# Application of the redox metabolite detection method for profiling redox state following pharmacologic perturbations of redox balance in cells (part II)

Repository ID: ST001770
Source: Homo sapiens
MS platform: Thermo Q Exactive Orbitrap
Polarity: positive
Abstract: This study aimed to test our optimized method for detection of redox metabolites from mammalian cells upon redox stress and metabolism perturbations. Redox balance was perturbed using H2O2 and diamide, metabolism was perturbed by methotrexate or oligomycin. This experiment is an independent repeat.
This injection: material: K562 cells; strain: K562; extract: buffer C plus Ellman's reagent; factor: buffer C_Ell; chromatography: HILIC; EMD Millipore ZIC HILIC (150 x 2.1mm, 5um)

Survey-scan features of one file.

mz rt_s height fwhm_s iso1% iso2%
823.794 1139 1.5e5 21 - -
728.321 1139 1.5e5 19 - -
700.795 1139 1.4e5 19 - -
70.753 1139 1.2e5 23 - -
72.757 1139 7.6e4 19 - -
381.877 1141 1.1e6 23 - -
634.819 1141 1.1e6 19 - -
625.785 1141 6.5e5 19 - -
667.792 1141 6.1e5 21 - -
954.683 1141 5.7e5 21 - -
128.961 1141 5.6e5 9 - -
128.992 1141 4.9e5 17 - -
932.701 1141 4.1e5 21 - -
593.805 1141 3.2e5 21 - -
805.758 1141 2.6e5 17 - -
465.885 1141 2.5e5 21 - -
689.772 1141 2.4e5 21 - -
739.812 1141 2.2e5 21 - -
252.025 1141 2.1e5 17 - -
572.804 1141 2.0e5 13 - -
582.339 1141 1.8e5 21 - -
743.757 1141 1.7e5 11 - -
73.196 1141 1.5e5 21 - -
842.799 1141 1.5e5 9 - -
814.275 1141 1.4e5 15 - -
235.013 1141 1.3e5 23 - -
781.801 1141 1.2e5 13 - -
484.843 1141 1.2e5 19 - -
442.900 1141 8.3e4 11 - -
605.791 1144 7.3e5 23 - -
128.960 1144 5.8e5 23 - -
297.921 1144 2.3e5 23 - -
542.321 1144 2.2e5 13 - -
475.873 1144 2.0e5 9 - -
677.311 1144 1.9e5 13 - -
226.904 1144 1.5e5 26 - -
425.286 1144 1.3e5 11 - -
166.975 1146 3.0e5 41 - -
371.881 1146 2.9e5 17 - -
180.964 1146 2.2e5 28 - -
484.895 1146 1.9e5 24 - -
572.821 1146 1.6e5 6 - -
374.857 1146 1.0e5 19 - -
128.969 1148 2.0e5 19 - -
378.878 1148 1.3e5 17 - -
312.907 1148 1.2e5 17 - -
970.746 1148 1.2e5 6 - -
261.120 1148 1.2e5 17 - -
162.953 1148 1.0e5 13 - -
266.896 1148 8.7e4 24 - -
136.950 1148 8.7e4 17 - -
128.985 1148 7.6e4 9 - -
140.068 1148 6.7e4 15 - -
286.928 1150 1.9e5 36 - -
296.051 1150 1.9e5 13 - -
365.126 1150 1.9e5 17 - -
582.272 1150 1.8e5 28 - -
186.912 1150 1.8e5 17 - -
256.058 1150 1.4e5 15 - -
235.080 1150 1.3e5 24 - -
162.929 1150 1.1e5 20 - -
176.092 1150 7.5e4 17 - -
261.130 1150 5.2e4 13 - -
707.262 1152 1.9e5 22 43 -
268.893 1152 1.2e5 28 - -
729.244 1154 3.6e5 24 41 -
164.930 1154 1.3e5 30 - -
186.944 1154 7.3e4 15 - -
908.745 1154 5.7e4 9 - -
685.280 1156 4.5e5 26 - -
140.971 1156 2.9e5 26 - -
376.117 1156 9.8e4 13 - -
583.275 1156 6.1e4 9 - -
418.871 1161 5.5e4 15 - -
343.144 1163 6.6e5 41 - -
356.855 1165 5.3e5 11 - -
396.848 1165 4.0e5 9 - -
462.819 1165 3.5e5 9 - -
502.812 1165 2.4e5 9 - -
568.783 1165 2.3e5 9 - -
418.855 1165 1.3e5 9 - -
652.765 1165 9.2e4 7 - -
228.006 1165 6.5e4 11 - -
250.891 1167 1.1e6 11 - -
290.883 1167 8.7e5 11 - -
184.920 1167 5.5e5 11 - -
412.821 1167 3.0e5 9 - -
343.645 1167 2.1e5 37 - -
334.873 1167 1.6e5 11 - -
312.891 1167 5.3e4 9 - -
184.181 1167 5.2e4 28 - -
266.865 1170 9.3e5 11 - -
306.857 1170 5.9e5 9 - -
372.829 1170 3.8e5 7 - -
388.803 1170 2.9e5 7 - -
350.847 1170 1.4e5 9 - -
268.863 1170 1.3e5 9 - -
84.911 1170 9.3e4 20 - -
284.196 1170 6.1e4 20 - -
340.267 1170 5.4e4 17 - -
200.894 1172 5.7e5 11 - -
322.831 1172 4.3e5 9 - -
404.777 1172 2.1e5 9 - -
366.821 1172 1.3e5 9 - -
324.829 1172 1.0e5 9 - -
156.945 1172 5.6e4 13 - -
313.175 1172 5.2e4 17 - -
282.839 1174 1.1e6 13 - -
78.956 1174 5.7e5 24 - -
338.805 1174 4.5e5 13 - -
420.751 1174 2.7e5 13 - -
284.837 1174 2.3e5 13 - -
382.795 1174 2.0e5 13 - -
542.690 1174 1.5e5 9 - -
460.744 1174 1.4e5 9 - -
340.803 1174 1.3e5 13 - -
520.708 1174 1.3e5 9 - -
544.753 1174 9.9e4 9 - -
202.892 1174 9.7e4 13 - -
582.707 1174 8.4e4 9 - -
344.839 1174 6.7e4 13 - -
444.795 1174 6.4e4 13 - -
238.891 1174 5.6e4 13 - -
804.600 1174 5.1e4 9 - -
384.793 1174 5.1e4 9 - -
558.663 1176 1.3e5 13 - -
476.718 1176 1.3e5 11 - -
482.751 1176 1.2e5 13 - -
161.905 1176 8.8e4 24 - -
606.751 1176 7.4e4 13 - -
422.749 1176 7.3e4 13 - -
682.661 1176 6.6e4 9 - -
644.707 1176 6.6e4 13 - -
560.661 1176 6.4e4 11 - -
782.617 1176 6.3e4 13 - -
160.896 1176 6.0e4 15 - -
164.897 1176 5.0e4 17 - -
218.866 1178 3.0e5 20 - -
260.857 1178 2.5e5 20 - -
560.726 1178 2.4e5 28 - -
598.681 1178 1.5e5 33 18 50
760.636 1178 1.2e5 33 - -
302.809 1178 8.4e4 17 - -
462.767 1178 7.8e4 22 - -
723.236 1178 6.8e4 28 - -
160.894 1178 6.3e4 20 - -
762.635 1178 6.0e4 33 - -
674.591 1178 5.9e4 33 - -
638.636 1178 5.5e4 28 - -
80.954 1178 5.3e4 20 - -
354.779 1180 7.2e5 24 - -
356.777 1180 2.5e5 22 - -
360.813 1180 2.2e5 22 - -
498.725 1180 2.0e5 33 - -
277.094 1180 1.7e5 39 - -
574.637 1180 1.7e5 33 - -
622.725 1180 1.5e5 31 - -
438.723 1180 1.4e5 26 - -
492.691 1180 1.3e5 33 - -
494.689 1180 9.2e4 31 - -
562.724 1180 8.9e4 31 - -
538.680 1180 8.6e4 33 - -
800.592 1180 7.5e4 33 - -
836.548 1180 7.4e4 31 - -
362.811 1180 7.2e4 17 - -
262.855 1180 5.9e4 20 - -
176.811 1180 5.5e4 11 - -
156.042 1180 5.0e4 41 - -
300.811 1183 5.6e5 22 - -
398.769 1183 4.1e5 22 - -
436.725 1183 3.4e5 33 - -
176.867 1183 2.5e5 13 - -
460.769 1183 2.0e5 26 - -
176.883 1183 2.0e5 15 - -
536.682 1183 1.7e5 35 - -
660.681 1183 1.6e5 31 - -
400.767 1183 1.5e5 24 - -
652.611 1183 1.2e5 26 - -
636.637 1183 1.1e5 28 - -
176.865 1183 1.0e5 15 - -
576.635 1183 1.0e5 31 - -
500.723 1183 9.6e4 26 - -
662.680 1183 7.3e4 33 - -
624.723 1183 6.6e4 26 - -
680.653 1183 6.5e4 26 - -
140.917 1183 6.1e4 24 - -
280.827 1183 5.5e4 15 - -
540.742 1183 5.2e4 13 - -
518.696 1183 5.1e4 20 - -
94.926 1183 5.1e4 17 - -
642.696 1183 4.8e4 11 - -
370.753 1185 1.2e6 20 - -
96.928 1185 1.1e6 20 - -
414.743 1185 9.6e5 20 4 42
234.839 1185 7.1e5 20 - -
476.743 1185 5.8e5 20 - -
180.871 1185 5.6e5 20 - -
372.751 1185 4.9e5 20 - -
278.829 1185 4.5e5 17 - -
576.699 1185 4.5e5 22 10 51
